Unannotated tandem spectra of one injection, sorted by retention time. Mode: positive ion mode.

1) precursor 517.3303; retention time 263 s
TOP [above 70% of base peak]: m/z 420.2701
HIGH [30-70%]: m/z 499.3148; 421.2725
MID [10-30%]: m/z 360.8807; 501.3312; 500.3238; 278.1368; 383.2640; 515.2605; 515.3038; 164.1121; 473.4146; 181.0848; 236.2078; 239.1904; 444.2154; 351.1321; 356.6585

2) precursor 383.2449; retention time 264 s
TOP [above 70% of base peak]: m/z 281.1349
MID [10-30%]: m/z 169.0473; 240.1348; 248.1534; 365.2342; 314.2416; 188.1509; 147.1187; 107.0693; 247.1230; 253.1192; 329.1118; 209.1488; 103.0768; 242.1392; 272.1252; 149.0952; 381.2020

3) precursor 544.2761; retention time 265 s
TOP [above 70% of base peak]: m/z 404.2802
HIGH [30-70%]: m/z 501.3252; 405.2842
MID [10-30%]: m/z 501.2461; 184.0430; 321.1768; 498.4946; 480.9800; 535.2460; 510.0044; 503.2444; 267.1362; 469.0340; 258.1086; 348.1848; 483.3312; 167.0343; 305.1353

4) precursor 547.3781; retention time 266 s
TOP [above 70% of base peak]: m/z 547.3720
MID [10-30%]: m/z 501.3259; 404.2826; 321.1767; 502.3417; 303.1725
LOW [below 10%]: m/z 405.2821; 336.1868; 457.0895; 430.4891; 503.3314; 364.6758; 223.0595; 317.2124; 403.2140; 201.1079; 328.1045; 220.0644

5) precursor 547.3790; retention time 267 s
TOP [above 70% of base peak]: m/z 547.3711
MID [10-30%]: m/z 502.3288; 404.2738; 501.3298; 321.1794
LOW [below 10%]: m/z 303.1662; 290.1381; 483.3154; 386.2647; 478.9608; 346.9305; 206.1125; 527.1448; 275.1719; 355.1829; 369.1320; 371.3954; 461.5041

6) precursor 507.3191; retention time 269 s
TOP [above 70% of base peak]: m/z 488.2959
HIGH [30-70%]: m/z 489.2980; 505.2815; 206.1059
MID [10-30%]: m/z 181.0794; 223.0949; 296.1421; 285.0783; 389.1701; 307.1304; 336.2630; 407.2640; 425.1328; 429.1475; 207.0871; 372.2626; 446.1134; 215.1376

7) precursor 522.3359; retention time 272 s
TOP [above 70% of base peak]: m/z 520.3219
MID [10-30%]: m/z 488.2913; 519.3349; 334.1993; 323.1579; 502.3163; 498.4914; 391.2514; 341.3553; 489.3027
LOW [below 10%]: m/z 399.2667; 87.0596; 134.0946; 422.2774; 441.3091; 211.0962; 393.2502; 325.1519

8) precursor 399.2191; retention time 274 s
TOP [above 70% of base peak]: m/z 339.1924
HIGH [30-70%]: m/z 399.2148; 340.1938
MID [10-30%]: m/z 380.2188
LOW [below 10%]: m/z 117.0686; 199.0246; 157.1030; 193.0860; 334.1461; 161.1293; 341.1944; 267.1297; 318.2126; 357.2089; 225.1569; 348.1766; 342.1502; 158.0474

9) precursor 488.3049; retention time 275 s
TOP [above 70% of base peak]: m/z 488.2982
MID [10-30%]: m/z 391.2427
LOW [below 10%]: m/z 392.2455; 308.1443; 486.2932; 243.9574; 290.1400; 405.1823; 483.8869; 198.1859; 423.2269; 468.2368; 108.0373; 341.1568; 453.1616; 181.0072; 288.9155; 402.9140

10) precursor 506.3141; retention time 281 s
TOP [above 70% of base peak]: m/z 506.3103
HIGH [30-70%]: m/z 504.2865; 488.2959
MID [10-30%]: m/z 489.3071; 279.1391; 278.1355; 264.1293; 409.2471; 503.3370
LOW [below 10%]: m/z 503.3057; 163.1473; 391.2439; 304.0065; 197.0808; 223.0624; 494.2925; 111.0811; 409.2793

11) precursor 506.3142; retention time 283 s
TOP [above 70% of base peak]: m/z 506.3075; 504.2882
MID [10-30%]: m/z 489.2950; 488.2987; 278.1381
LOW [below 10%]: m/z 262.1355; 503.3364; 279.1347; 391.2449; 334.1353; 177.0315; 225.0465; 248.1284; 232.1362; 269.1472; 248.1660; 400.9351; 504.0827

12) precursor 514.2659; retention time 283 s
TOP [above 70% of base peak]: m/z 295.1490
HIGH [30-70%]: m/z 278.1365; 140.0508; 279.1295; 420.2734
MID [10-30%]: m/z 461.6581; 181.0836; 301.1814; 331.1768; 319.1721; 369.1552; 116.0695; 301.1503; 483.3226; 264.1196; 235.1508; 274.1793; 435.2261

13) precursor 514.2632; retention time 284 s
TOP [above 70% of base peak]: m/z 514.2563; 295.1434
HIGH [30-70%]: m/z 421.2724; 278.1393; 482.2320; 239.1581; 206.0773
MID [10-30%]: m/z 420.2744; 306.1696; 305.9631; 496.2760; 140.0528; 129.0540; 199.1424; 337.1834; 303.1646; 220.0995; 348.1697

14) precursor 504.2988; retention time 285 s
TOP [above 70% of base peak]: m/z 278.1359
HIGH [30-70%]: m/z 488.2961
MID [10-30%]: m/z 279.1373; 502.3317; 501.3299; 262.1380
LOW [below 10%]: m/z 138.0529; 477.2959; 306.1294; 502.2549; 324.1385; 489.2993; 405.2842; 404.2737; 391.2527; 490.3181; 426.9814; 476.3030

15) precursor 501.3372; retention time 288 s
TOP [above 70% of base peak]: m/z 278.1371
MID [10-30%]: m/z 262.1415
LOW [below 10%]: m/z 181.0816; 279.1406; 476.3090; 306.1317; 404.2798; 482.3049; 407.2431; 499.3195; 405.2642; 483.3174; 324.1431; 272.8397; 459.2281; 388.7036; 251.0085; 406.0204

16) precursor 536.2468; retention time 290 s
TOP [above 70% of base peak]: m/z 224.0863; 308.0945
HIGH [30-70%]: m/z 409.1408
MID [10-30%]: m/z 225.0971; 410.1451; 278.1215; 534.3514; 459.2336; 310.0849; 353.2799; 533.2973; 534.3163; 100.1138; 156.0868; 383.2289; 363.0201; 242.0965; 264.1905

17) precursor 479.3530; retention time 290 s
TOP [above 70% of base peak]: m/z 302.1593; 284.1491; 256.1549
HIGH [30-70%]: m/z 479.3478; 116.0696
MID [10-30%]: m/z 181.1579; 299.1951; 184.1320; 141.0887; 436.3030; 163.1487; 464.2997
LOW [below 10%]: m/z 95.0845; 285.1522; 364.2856; 303.1636; 156.1389; 257.1560

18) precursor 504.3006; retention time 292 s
TOP [above 70% of base peak]: m/z 504.2939
HIGH [30-70%]: m/z 278.1364
LOW [below 10%]: m/z 279.1388; 262.1413; 501.3279; 502.3343; 181.0832; 306.1302; 324.1401; 280.1413; 488.2979; 407.2425; 476.2957; 263.1447; 182.0857; 404.2755; 307.1340

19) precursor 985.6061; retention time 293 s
TOP [above 70% of base peak]: m/z 504.2928
HIGH [30-70%]: m/z 505.2956
MID [10-30%]: m/z 517.3232; 488.2969
LOW [below 10%]: m/z 501.3331; 502.3371; 506.3057; 833.0187; 518.3275; 538.6636; 286.1449; 489.3049; 778.3019; 214.1640; 793.9547; 508.3182; 503.3383; 519.3198

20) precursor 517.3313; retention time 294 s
TOP [above 70% of base peak]: m/z 420.2719; 278.1363
HIGH [30-70%]: m/z 421.2721
MID [10-30%]: m/z 181.0840; 279.1342; 319.1676; 402.2643; 489.2960; 488.2999; 483.3182; 386.0006; 515.2461; 337.1736; 124.1122; 514.2607; 140.0551; 422.2164; 487.7344

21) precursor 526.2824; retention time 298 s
TOP [above 70% of base peak]: m/z 300.1203; 284.1216
HIGH [30-70%]: m/z 301.1226; 346.1205
MID [10-30%]: m/z 181.1599; 328.1037; 523.2587; 285.1260; 344.1927; 394.9397; 198.1354; 187.0332; 123.0788; 278.1282; 438.1664; 295.1618; 95.0845; 159.1176

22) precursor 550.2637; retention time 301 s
TOP [above 70% of base peak]: m/z 550.2568
HIGH [30-70%]: m/z 238.1043
MID [10-30%]: m/z 423.1570; 535.2041; 548.2429; 480.2771; 524.2671; 430.0674
LOW [below 10%]: m/z 325.6652; 484.3289; 501.3883; 506.3249; 135.0666; 235.1322; 501.3214; 137.0539; 488.2967; 500.0789

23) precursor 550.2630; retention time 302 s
TOP [above 70% of base peak]: m/z 238.1046
HIGH [30-70%]: m/z 423.1516; 548.2387
MID [10-30%]: m/z 421.1350; 334.1386; 322.1048; 192.1164; 506.8580; 519.0103; 471.7444
LOW [below 10%]: m/z 446.2059; 304.9195; 524.2972; 522.8625; 531.3066; 329.1693; 374.1698; 395.0345

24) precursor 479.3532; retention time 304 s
TOP [above 70% of base peak]: m/z 302.1584; 284.1481
HIGH [30-70%]: m/z 256.1541; 181.1582; 116.0692
MID [10-30%]: m/z 479.3473; 163.1468; 303.1586; 141.0910; 436.3085; 339.1927; 464.2994; 477.2174; 113.0952; 285.1547
LOW [below 10%]: m/z 306.9037; 314.1142; 461.2983

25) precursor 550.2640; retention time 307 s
TOP [above 70% of base peak]: m/z 238.1051
MID [10-30%]: m/z 423.1561; 239.1079; 322.1059
LOW [below 10%]: m/z 424.1508; 208.0427; 335.1339; 425.1533; 436.1829; 320.1148; 165.0722; 547.7498; 547.2418; 209.0463; 236.0580; 277.1466; 142.0721; 423.4194

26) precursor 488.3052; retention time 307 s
TOP [above 70% of base peak]: m/z 488.2983
MID [10-30%]: m/z 391.2460
LOW [below 10%]: m/z 392.2511; 458.7246; 304.1451; 460.3099; 194.1550; 220.9331; 380.9882; 271.0146; 247.1761; 417.1237; 185.1327; 272.0806; 466.2405; 284.1081; 293.1631; 373.1927

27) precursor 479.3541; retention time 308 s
TOP [above 70% of base peak]: m/z 302.1588; 284.1500
HIGH [30-70%]: m/z 116.0697; 479.3470
MID [10-30%]: m/z 113.0953; 465.3084; 464.3090; 181.1613; 141.0939; 477.2420; 256.1541; 341.1973; 436.3061; 221.0899; 249.1639; 292.3050; 315.1913; 400.2417

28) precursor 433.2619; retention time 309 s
TOP [above 70% of base peak]: m/z 304.1634
HIGH [30-70%]: m/z 345.1646
MID [10-30%]: m/z 305.1669; 415.2459; 336.1538; 263.1264; 264.1286; 431.2393; 346.1688; 321.1613; 333.1681; 156.0412
LOW [below 10%]: m/z 267.1187; 224.0949; 169.0465; 238.1154; 265.1052; 318.1731

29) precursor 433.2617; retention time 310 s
TOP [above 70% of base peak]: m/z 345.1668
HIGH [30-70%]: m/z 304.1633
MID [10-30%]: m/z 263.1249; 346.1691; 415.2441; 303.1575; 321.1650; 305.1710; 225.0726; 169.0458
LOW [below 10%]: m/z 431.2387; 156.0402; 264.1286; 238.1163; 227.0863; 431.2961; 322.1677; 224.0970

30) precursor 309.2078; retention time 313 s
TOP [above 70% of base peak]: m/z 149.0931; 309.2057
MID [10-30%]: m/z 207.0978; 167.1061; 195.0984; 292.1990; 150.0981; 227.1743
LOW [below 10%]: m/z 148.0867; 291.1937; 293.0576; 266.0313; 268.2238; 169.1218; 262.1275; 173.0972; 207.1399; 275.1985

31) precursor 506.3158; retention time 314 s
TOP [above 70% of base peak]: m/z 504.2917
HIGH [30-70%]: m/z 278.1344; 488.2975
MID [10-30%]: m/z 489.3022; 308.1506; 262.1425
LOW [below 10%]: m/z 409.2651; 392.2488; 476.3061; 279.1373; 324.1385; 391.2445; 429.3291; 442.9831; 182.0987; 309.2234; 138.0483; 282.1790

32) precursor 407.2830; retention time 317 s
TOP [above 70% of base peak]: m/z 341.2395; 229.0743; 293.1667; 231.1742; 173.1340; 307.0262; 349.2330
HIGH [30-70%]: m/z 245.0375; 269.2158; 332.2099; 381.2293; 199.0555; 211.0616; 279.1716; 177.0580; 263.2179; 169.0520; 264.1778

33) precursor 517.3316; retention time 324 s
TOP [above 70% of base peak]: m/z 278.1356
MID [10-30%]: m/z 515.3047; 181.0836; 279.1379
LOW [below 10%]: m/z 471.3213; 280.1401; 499.5760; 477.3069; 207.1043; 140.0667; 243.9355; 303.1669; 393.1497; 249.1638; 294.1418; 473.9647; 177.0552; 231.1360

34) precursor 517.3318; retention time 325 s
TOP [above 70% of base peak]: m/z 517.3242
MID [10-30%]: m/z 278.1367; 181.0843
LOW [below 10%]: m/z 515.3116; 515.2516; 477.2134; 469.1478; 420.2731; 315.1801; 392.2461; 211.0611; 489.3434; 408.1838; 361.1903; 214.0557; 275.0560; 458.1271; 404.0486

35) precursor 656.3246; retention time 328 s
TOP [above 70% of base peak]: m/z 656.3161
MID [10-30%]: m/z 355.1639; 224.0899; 324.1426
LOW [below 10%]: m/z 266.1143; 555.2675; 556.2619; 356.1685; 557.2560; 244.1384; 337.2569; 337.1509; 134.0959; 325.1438; 423.1787; 413.2007; 117.0536; 370.1847

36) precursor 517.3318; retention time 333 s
TOP [above 70% of base peak]: m/z 517.3246
HIGH [30-70%]: m/z 515.3073; 278.1366
MID [10-30%]: m/z 279.1377; 138.0554; 514.3205; 179.0770; 507.1540
LOW [below 10%]: m/z 444.1904; 357.1512; 221.1165; 287.2028; 421.2965; 305.1268; 397.1895; 429.0941; 497.3190; 165.1208

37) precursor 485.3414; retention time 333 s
TOP [above 70% of base peak]: m/z 391.2443
HIGH [30-70%]: m/z 290.1371; 388.2777; 392.2491; 308.1446; 460.2903
MID [10-30%]: m/z 399.1475; 173.0839; 401.1700; 305.1877; 293.1801; 351.2106; 284.1467; 303.1654; 389.2942; 403.1497; 165.1311; 127.1056

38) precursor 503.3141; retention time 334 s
TOP [above 70% of base peak]: m/z 503.3095; 488.3000
HIGH [30-70%]: m/z 278.1371; 305.1458; 455.2515
MID [10-30%]: m/z 409.2587; 429.3133; 246.1100; 234.1810; 317.2225; 336.1461; 427.2323; 424.1484; 345.1689; 373.1040; 212.9421; 288.2289; 206.1144

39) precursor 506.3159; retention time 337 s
TOP [above 70% of base peak]: m/z 488.3014
HIGH [30-70%]: m/z 504.2775; 278.1391
MID [10-30%]: m/z 308.1443; 409.0736; 288.2303; 395.2126; 364.8502; 206.1116; 489.3019; 265.1068; 170.9748; 409.2507; 219.1203; 333.2007; 383.1628; 425.2560; 192.0144

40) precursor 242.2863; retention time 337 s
TOP [above 70% of base peak]: m/z 242.2830
MID [10-30%]: m/z 186.0274; 162.9795; 141.9655; 172.0461; 235.1781; 174.9903; 157.0082; 131.0810; 236.0854; 222.1773; 147.0510; 206.0574
LOW [below 10%]: m/z 194.9989; 97.1018; 210.1256; 221.7651; 230.1296

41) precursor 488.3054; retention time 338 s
TOP [above 70% of base peak]: m/z 488.2984
MID [10-30%]: m/z 391.2446
LOW [below 10%]: m/z 485.3311; 486.3439; 392.2514; 292.1213; 308.1464; 245.8667; 423.1491; 159.0398; 285.1759; 309.1570; 417.3130; 443.3100; 388.3580; 138.0479; 143.0647; 486.2814

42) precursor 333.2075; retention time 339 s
TOP [above 70% of base peak]: m/z 206.1141
MID [10-30%]: m/z 318.2361
LOW [below 10%]: m/z 175.1073; 205.0793; 207.0958; 177.1109; 235.0713; 109.1032; 318.3759; 331.2068; 146.1089; 164.0816; 175.1325; 136.0748; 303.0805; 221.1402; 245.1128; 331.2636

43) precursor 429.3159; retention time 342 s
TOP [above 70% of base peak]: m/z 265.1035
MID [10-30%]: m/z 224.0989; 415.2412; 169.0464; 264.1331; 384.2469; 256.0886; 253.1050; 265.1406
LOW [below 10%]: m/z 155.0691; 260.1592; 236.0826; 344.1929; 351.1436; 161.1022; 301.1295; 144.0807; 203.0657

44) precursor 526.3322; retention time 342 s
TOP [above 70% of base peak]: m/z 451.2907; 362.1675
HIGH [30-70%]: m/z 217.1949; 261.1006; 414.2021; 466.8769; 156.0421; 337.8673; 230.0603; 321.1163; 524.2245; 179.0817; 140.0527; 140.0715; 506.1461; 445.3069; 261.1681; 479.3444

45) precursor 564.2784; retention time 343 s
TOP [above 70% of base peak]: m/z 252.1213
HIGH [30-70%]: m/z 437.1704
MID [10-30%]: m/z 238.1074; 438.1743; 253.1253; 270.1340; 561.3309; 527.1541; 548.5287; 231.1453; 297.9019; 208.0479; 336.1245; 545.3035; 143.0814; 333.1136; 222.0558; 353.1454

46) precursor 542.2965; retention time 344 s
TOP [above 70% of base peak]: m/z 542.2902
HIGH [30-70%]: m/z 267.1510
MID [10-30%]: m/z 198.1298; 186.0956; 100.1123; 239.1541; 146.1170; 197.1141; 296.1457; 184.1374; 494.2344; 313.1548; 331.1650; 214.0909; 318.1165; 496.2440; 224.0919; 295.1478

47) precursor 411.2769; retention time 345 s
TOP [above 70% of base peak]: m/z 411.2718
MID [10-30%]: m/z 281.1383; 169.0472; 156.0398; 393.2595; 269.1352; 255.1194; 240.1336; 394.2703
LOW [below 10%]: m/z 239.1258; 309.1598; 408.2972; 388.8917; 310.1797; 206.1232; 177.1241; 199.0723; 177.0235

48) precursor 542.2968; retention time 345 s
TOP [above 70% of base peak]: m/z 267.1527
HIGH [30-70%]: m/z 295.1445; 313.1540; 285.1613; 496.2478; 239.1572
MID [10-30%]: m/z 140.0515; 146.1146; 314.1618; 514.2897; 186.0934; 184.1321; 140.1060; 453.2313; 331.1673; 540.2767; 158.0664; 369.4228

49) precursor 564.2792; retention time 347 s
TOP [above 70% of base peak]: m/z 564.2716
HIGH [30-70%]: m/z 252.1206
MID [10-30%]: m/z 437.1723
LOW [below 10%]: m/z 253.1225; 322.1070; 438.1763; 238.1081; 450.1951; 562.2601; 291.1490; 349.2140; 265.1068; 368.1231; 549.3257; 208.0400; 504.2937; 181.1008; 215.0968

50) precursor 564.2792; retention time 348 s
TOP [above 70% of base peak]: m/z 564.2711
HIGH [30-70%]: m/z 252.1200
MID [10-30%]: m/z 437.1700
LOW [below 10%]: m/z 253.1232; 322.1049; 438.1765; 238.1203; 281.1467; 275.0576; 337.9402; 431.1824; 548.2999; 409.1740; 503.7350; 549.2538; 427.2446; 283.0354; 237.0802

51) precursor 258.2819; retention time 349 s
TOP [above 70% of base peak]: m/z 258.2790
HIGH [30-70%]: m/z 225.1114
MID [10-30%]: m/z 208.1223; 201.1104; 216.1122; 236.9323
LOW [below 10%]: m/z 206.9353; 226.1194; 105.0706; 174.9770; 165.1667; 249.0883; 223.0770; 256.2593; 149.1387; 234.1139; 241.0036; 119.0908

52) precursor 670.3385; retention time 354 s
TOP [above 70% of base peak]: m/z 670.3294
MID [10-30%]: m/z 355.1597; 570.2900; 277.1367; 266.1172
LOW [below 10%]: m/z 231.1060; 211.9849; 397.2332; 310.1306; 410.1804; 501.3388; 274.1265; 464.1929; 466.7522; 467.7890; 182.9672; 170.0782; 183.1180

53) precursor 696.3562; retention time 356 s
TOP [above 70% of base peak]: m/z 696.3511
MID [10-30%]: m/z 409.2066; 251.0872; 654.2864; 244.1378; 141.0602; 507.2348; 275.1093; 321.2590; 403.2217; 219.1352; 365.2002; 310.1150; 631.2946; 373.1775; 336.2559; 448.1970; 277.9623

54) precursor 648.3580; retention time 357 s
TOP [above 70% of base peak]: m/z 244.1324
HIGH [30-70%]: m/z 405.2251; 245.1337
MID [10-30%]: m/z 648.3496; 406.2225; 134.0957
LOW [below 10%]: m/z 430.2243; 641.8444; 391.2578; 105.0441; 477.2809; 588.6871; 466.3245; 246.0726; 199.1171; 336.2210; 381.0695; 193.1246

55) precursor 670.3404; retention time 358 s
TOP [above 70% of base peak]: m/z 670.3311
MID [10-30%]: m/z 355.1618; 338.1556
LOW [below 10%]: m/z 555.2674; 238.1021; 556.2698; 570.2790; 310.1286; 273.1204; 356.1651; 266.1109; 339.1581; 337.1379; 134.0954; 410.1731; 572.2829; 455.2094; 642.2851

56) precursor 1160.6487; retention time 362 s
TOP [above 70% of base peak]: m/z 670.3298
HIGH [30-70%]: m/z 671.3322; 513.2905
MID [10-30%]: m/z 514.2963; 672.3346
LOW [below 10%]: m/z 515.3008; 152.1090; 132.0991; 542.3042; 796.3779; 650.3837; 697.2987; 792.8938; 205.1240; 670.1083; 692.3200; 964.0079; 672.2636

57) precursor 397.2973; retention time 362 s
TOP [above 70% of base peak]: m/z 397.2924
HIGH [30-70%]: m/z 317.2059
MID [10-30%]: m/z 319.1922; 295.1934; 320.1949; 202.9712; 379.2787; 297.1931; 318.2132; 395.1190; 352.6581; 133.1017; 296.1946; 351.1755; 323.2154; 365.1621; 364.1627; 231.1725

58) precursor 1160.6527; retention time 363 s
TOP [above 70% of base peak]: m/z 670.3296
HIGH [30-70%]: m/z 671.3324
MID [10-30%]: m/z 513.2933; 514.2980
LOW [below 10%]: m/z 672.3311; 673.3300; 345.2089; 929.8839; 301.2092; 670.5425; 579.1360; 189.0885; 465.2913; 579.0881; 797.9410; 339.1783; 515.2947; 671.2345

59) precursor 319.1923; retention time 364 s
TOP [above 70% of base peak]: m/z 317.2090
MID [10-30%]: m/z 219.1001
LOW [below 10%]: m/z 189.0913; 161.0946; 317.1763; 248.1046; 205.0783; 220.1016; 305.2431; 107.0091; 193.1608; 223.1721; 121.1062; 206.0861; 260.1335; 171.0857; 123.1173; 201.1265

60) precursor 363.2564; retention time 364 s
TOP [above 70% of base peak]: m/z 234.1443; 353.1602
HIGH [30-70%]: m/z 352.6564; 344.2519; 308.1360; 133.0228; 270.0850; 247.0980; 254.0637; 266.1612; 274.1826; 183.1288; 353.6506; 98.0988; 151.0947; 283.1529; 266.0638; 341.2378

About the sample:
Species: Cyanobacteria
Acquired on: maXis
Preparation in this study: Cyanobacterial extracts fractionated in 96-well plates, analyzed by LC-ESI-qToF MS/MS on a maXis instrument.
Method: LC-ESI-qToF MS/MS, maXis
Study: Cyanobacteria
MassIVE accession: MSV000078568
